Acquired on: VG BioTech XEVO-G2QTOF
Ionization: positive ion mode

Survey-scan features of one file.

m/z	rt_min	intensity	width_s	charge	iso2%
1386.320	0.80	3.3e2	1	-	-
965.543	0.81	6.4e2	1	-	-
1172.446	0.81	3.9e2	1	-	-
543.719	0.81	3.5e2	1	-	-
1089.970	0.81	3.3e2	1	-	-
459.778	0.81	8.3e2	1	-	-
1090.492	0.81	7.0e2	1	-	-
293.853	0.81	4.9e2	1	-	-
1468.275	0.81	3.5e2	1	-	-
1382.333	0.81	3.2e2	2	1	-
1090.473	0.81	8.6e2	1	-	-
1004.526	0.81	6.5e2	1	-	-
1214.439	0.81	6.1e2	1	-	-
1050.504	0.81	5.7e2	2	-	-
1468.341	0.81	5.6e2	1	-	-
1047.995	0.81	3.4e2	1	-	-
627.692	0.81	3.2e2	1	-	-
210.883	0.81	7.6e2	2	-	-
1426.332	0.81	5.3e2	2	1	34
1088.487	0.81	4.3e2	1	-	-
461.769	0.81	4.0e2	2	-	-
714.668	0.81	3.8e2	1	-	-
963.508	0.81	3.6e2	1	-	-
1215.429	0.81	7.9e2	1	-	-
882.572	0.81	7.4e2	1	-	-
1386.339	0.81	6.2e2	2	1	-
1341.368	0.81	5.9e2	2	1	69
1383.357	0.81	5.0e2	1	-	-
1467.304	0.81	4.7e2	2	-	-
798.608	0.81	4.7e2	1	-	-
1175.422	0.81	3.8e2	1	-	-
1441.334	0.81	3.2e2	1	-	-
921.547	0.82	8.2e2	1	-	-
1091.464	0.82	4.4e2	2	1	27
293.849	0.82	4.3e2	2	-	-
1258.904	0.82	3.6e2	1	2	-
879.611	0.82	3.3e2	1	-	-
1299.385	0.82	8.3e2	1	-	-
1298.398	0.82	7.6e2	2	-	-
1470.311	0.82	5.5e2	2	-	-
